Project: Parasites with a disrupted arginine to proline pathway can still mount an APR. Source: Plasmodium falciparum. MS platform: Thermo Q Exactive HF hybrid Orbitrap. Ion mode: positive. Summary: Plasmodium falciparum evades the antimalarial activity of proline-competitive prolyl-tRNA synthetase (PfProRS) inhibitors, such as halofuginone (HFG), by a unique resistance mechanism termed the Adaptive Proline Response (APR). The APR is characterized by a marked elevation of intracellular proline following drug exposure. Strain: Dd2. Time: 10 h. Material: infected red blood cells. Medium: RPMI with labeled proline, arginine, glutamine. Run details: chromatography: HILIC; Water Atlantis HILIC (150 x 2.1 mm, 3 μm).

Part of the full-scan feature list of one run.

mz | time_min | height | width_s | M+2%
141.958 | 11.39 | 6.5e5 | 2 | -
130.159 | 11.40 | 7.5e5 | 3 | -
102.128 | 11.40 | 7.0e5 | 1 | -
197.173 | 11.41 | 4.3e5 | 6 | -
74.096 | 11.41 | 1.8e6 | 2 | -
125.986 | 11.41 | 1.7e6 | 1 | -
118.086 | 11.41 | 1.6e6 | 6 | -
146.165 | 11.41 | 1.5e6 | 10 | -
167.013 | 11.41 | 7.0e5 | 3 | -
124.087 | 11.41 | 5.6e5 | 3 | -
100.076 | 11.41 | 2.8e6 | 2 | -
141.000 | 11.42 | 7.4e5 | 3 | -
84.960 | 11.42 | 7.0e5 | 11 | -
100.076 | 11.42 | 3.1e6 | 5 | -
214.647 | 11.42 | 1.6e6 | 5 | -
190.163 | 11.42 | 1.4e6 | 1 | -
102.128 | 11.43 | 6.7e5 | 4 | -
141.958 | 11.43 | 5.9e5 | 3 | -
124.087 | 11.44 | 5.9e5 | 3 | -
216.085 | 11.45 | 1.4e6 | 5 | -
190.163 | 11.45 | 1.5e6 | 2 | -
158.027 | 11.47 | 2.1e6 | 2 | -
102.128 | 11.47 | 6.5e5 | 3 | -
187.225 | 11.47 | 1.6e6 | 6 | -
130.159 | 11.47 | 7.3e5 | 2 | -
125.986 | 11.48 | 1.6e6 | 3 | -
144.982 | 11.48 | 4.3e5 | 4 | -
194.115 | 11.48 | 4.7e5 | 5 | -
118.086 | 11.48 | 1.5e6 | 2 | -
118.065 | 11.49 | 5.3e5 | 1 | -
74.096 | 11.49 | 1.7e6 | 4 | -
187.225 | 11.49 | 1.4e6 | 1 | -
167.013 | 11.49 | 6.4e5 | 4 | -
125.986 | 11.50 | 1.5e6 | 2 | -
100.076 | 11.50 | 2.6e6 | 2 | -
141.000 | 11.51 | 8.5e5 | 6 | -
130.159 | 11.52 | 7.4e5 | 2 | -
158.027 | 11.52 | 2.5e6 | 3 | -
102.128 | 11.52 | 6.7e5 | 3 | -
118.065 | 11.52 | 6.0e5 | 2 | -
216.085 | 11.52 | 1.5e6 | 12 | -
141.958 | 11.53 | 6.7e5 | 12 | 20
100.076 | 11.53 | 2.8e6 | 2 | -
197.173 | 11.54 | 4.4e5 | 3 | -
100.076 | 11.54 | 3.1e6 | 8 | -
130.159 | 11.54 | 7.7e5 | 4 | -
167.013 | 11.54 | 6.2e5 | 5 | -
144.982 | 11.54 | 4.3e5 | 3 | -
179.630 | 11.55 | 2.0e6 | 1 | -
118.086 | 11.55 | 1.4e6 | 6 | -
118.065 | 11.55 | 6.2e5 | 4 | -
124.087 | 11.55 | 5.6e5 | 4 | -
197.173 | 11.55 | 4.6e5 | 10 | -
184.073 | 11.55 | 4.3e5 | 3 | -
141.000 | 11.55 | 7.3e5 | 2 | -
252.163 | 11.57 | 1.2e6 | 6 | -
141.000 | 11.58 | 7.6e5 | 1 | -
130.159 | 11.58 | 8.3e5 | 7 | -
184.073 | 11.58 | 4.2e5 | 1 | -
74.096 | 11.59 | 1.8e6 | 4 | -
179.124 | 11.59 | 4.7e5 | 3 | -
118.065 | 11.60 | 6.3e5 | 4 | -
179.124 | 11.60 | 4.4e5 | 2 | -
180.131 | 11.60 | 1.2e6 | 2 | -
141.000 | 11.60 | 8.2e5 | 3 | -
84.960 | 11.61 | 7.0e5 | 5 | -
187.225 | 11.61 | 1.4e6 | 1 | -
146.165 | 11.62 | 1.4e6 | 3 | -
167.013 | 11.62 | 6.6e5 | 1 | -
118.086 | 11.63 | 1.5e6 | 3 | -
172.133 | 11.63 | 8.9e5 | 3 | -
102.128 | 11.63 | 7.1e5 | 6 | -
194.115 | 11.63 | 5.5e5 | 11 | -
89.311 | 11.63 | 4.4e5 | 6 | -
146.165 | 11.63 | 1.4e6 | 1 | -
167.013 | 11.63 | 8.3e5 | 3 | -
358.246 | 11.63 | 6.5e5 | 5 | -
125.986 | 11.65 | 1.6e6 | 2 | -
124.087 | 11.65 | 5.8e5 | 8 | -
184.073 | 11.66 | 4.4e5 | 8 | -
74.096 | 11.66 | 1.7e6 | 5 | -
187.225 | 11.67 | 1.4e6 | 1 | -
158.027 | 11.67 | 1.8e6 | 1 | -
125.986 | 11.67 | 1.5e6 | 2 | -
102.128 | 11.67 | 6.6e5 | 2 | -
118.065 | 11.67 | 5.8e5 | 1 | -
243.157 | 11.68 | 5.2e5 | 6 | -
130.159 | 11.69 | 8.0e5 | 1 | -
118.065 | 11.69 | 6.3e5 | 1 | -
141.000 | 11.69 | 7.5e5 | 6 | -
158.027 | 11.71 | 2.1e6 | 3 | -
118.086 | 11.71 | 1.5e6 | 9 | -
144.982 | 11.71 | 4.7e5 | 9 | -
100.076 | 11.72 | 3.1e6 | 3 | -
102.128 | 11.73 | 6.5e5 | 2 | -
279.093 | 11.74 | 1.5e6 | 39 | -
130.159 | 11.74 | 8.3e5 | 1 | -
124.087 | 11.74 | 5.7e5 | 3 | -
196.170 | 11.75 | 3.4e6 | 57 | 1
74.096 | 11.75 | 1.7e6 | 2 | -
118.065 | 11.75 | 6.3e5 | 5 | -
167.013 | 11.75 | 6.2e5 | 3 | -
194.115 | 11.75 | 5.2e5 | 3 | -
144.982 | 11.75 | 4.0e5 | 3 | -
100.076 | 11.75 | 3.0e6 | 5 | -
187.225 | 11.75 | 1.6e6 | 4 | -
84.960 | 11.76 | 6.7e5 | 2 | -
216.085 | 11.76 | 1.4e6 | 8 | -
102.128 | 11.77 | 5.9e5 | 4 | -
141.000 | 11.78 | 7.5e5 | 4 | -
167.013 | 11.79 | 5.6e5 | 1 | -
124.087 | 11.79 | 4.9e5 | 1 | -
187.225 | 11.80 | 1.5e6 | 2 | -
194.115 | 11.80 | 5.0e5 | 3 | -
189.160 | 11.80 | 4.3e5 | 2 | -
102.128 | 11.80 | 6.2e5 | 3 | -
158.027 | 11.81 | 2.2e6 | 4 | -
74.096 | 11.81 | 1.7e6 | 4 | -
185.128 | 11.81 | 3.5e6 | 2 | -
118.065 | 11.81 | 6.4e5 | 2 | -
167.013 | 11.82 | 6.3e5 | 3 | -
199.189 | 11.82 | 5.9e5 | 2 | -
124.087 | 11.82 | 5.4e5 | 5 | -
194.115 | 11.82 | 5.1e5 | 2 | -
130.159 | 11.83 | 8.0e5 | 6 | -
118.065 | 11.83 | 5.9e5 | 5 | -
84.960 | 11.84 | 5.8e5 | 3 | -
185.630 | 11.84 | 1.9e6 | 2 | -
100.075 | 11.85 | 2.9e6 | 2 | -
118.086 | 11.86 | 1.4e6 | 2 | -
130.159 | 11.86 | 7.9e5 | 4 | -
102.128 | 11.86 | 6.3e5 | 3 | -
197.173 | 11.86 | 4.8e5 | 8 | -
185.630 | 11.87 | 2.7e6 | 1 | -
167.013 | 11.87 | 6.6e5 | 3 | -
141.958 | 11.87 | 4.6e5 | 1 | -
158.027 | 11.87 | 2.1e6 | 2 | -
187.225 | 11.88 | 1.4e6 | 1 | -
158.027 | 11.88 | 2.6e6 | 1 | -
141.000 | 11.88 | 9.1e5 | 1 | -
187.225 | 11.89 | 1.6e6 | 3 | -
194.115 | 11.89 | 5.2e5 | 4 | -
141.958 | 11.89 | 4.8e5 | 9 | -
84.960 | 11.90 | 5.7e5 | 2 | -
74.096 | 11.91 | 1.6e6 | 2 | -
158.027 | 11.91 | 2.2e6 | 3 | -
118.065 | 11.92 | 6.0e5 | 4 | -
125.986 | 11.93 | 1.6e6 | 2 | -
84.960 | 11.93 | 6.3e5 | 1 | -
100.075 | 11.94 | 3.1e6 | 5 | -
179.128 | 11.94 | 2.2e6 | 8 | -
167.013 | 11.94 | 6.2e5 | 5 | -
124.087 | 11.94 | 5.4e5 | 9 | -
74.096 | 11.94 | 1.7e6 | 3 | -
141.000 | 11.95 | 8.4e5 | 8 | -
118.065 | 11.95 | 5.7e5 | 1 | -
118.086 | 11.95 | 1.4e6 | 2 | -
102.128 | 11.95 | 6.4e5 | 6 | -
118.065 | 11.97 | 5.8e5 | 2 | -
130.159 | 11.97 | 7.5e5 | 1 | -
100.076 | 11.97 | 3.0e6 | 1 | -
118.086 | 11.97 | 1.4e6 | 2 | -
197.173 | 11.97 | 4.3e5 | 2 | -
473.119 | 11.98 | 5.9e5 | 6 | -
158.027 | 11.98 | 2.0e6 | 4 | -
74.096 | 11.99 | 1.6e6 | 5 | -
118.086 | 12.00 | 1.3e6 | 1 | -
102.128 | 12.00 | 5.7e5 | 1 | -
118.065 | 12.00 | 6.1e5 | 3 | -
100.075 | 12.01 | 3.0e6 | 5 | -
197.173 | 12.01 | 4.6e5 | 2 | -
125.986 | 12.01 | 1.6e6 | 6 | -
187.225 | 12.01 | 1.5e6 | 2 | -
118.086 | 12.01 | 1.3e6 | 1 | -
102.128 | 12.01 | 6.5e5 | 3 | -
167.013 | 12.01 | 5.7e5 | 2 | -
187.225 | 12.02 | 1.4e6 | 1 | -
118.086 | 12.03 | 1.3e6 | 1 | -
187.225 | 12.04 | 1.4e6 | 2 | -
167.013 | 12.04 | 5.9e5 | 4 | -
100.076 | 12.04 | 3.0e6 | 1 | -
216.085 | 12.04 | 1.6e6 | 29 | -
74.096 | 12.05 | 1.7e6 | 4 | -
84.960 | 12.05 | 6.8e5 | 12 | -
130.159 | 12.05 | 7.9e5 | 10 | -
124.087 | 12.05 | 4.9e5 | 6 | -
100.075 | 12.06 | 2.9e6 | 2 | -
118.086 | 12.07 | 1.3e6 | 6 | -
102.128 | 12.07 | 6.0e5 | 1 | -
141.000 | 12.08 | 8.1e5 | 2 | -
118.065 | 12.08 | 6.0e5 | 6 | -
141.958 | 12.08 | 5.1e5 | 4 | -
194.115 | 12.09 | 4.9e5 | 3 | -
100.076 | 12.09 | 3.1e6 | 4 | -
102.128 | 12.11 | 6.0e5 | 2 | -
118.065 | 12.11 | 5.3e5 | 1 | -
187.225 | 12.12 | 1.6e6 | 6 | -
74.096 | 12.12 | 1.5e6 | 3 | -
187.225 | 12.13 | 1.2e6 | 1 | -
141.000 | 12.13 | 8.8e5 | 5 | -
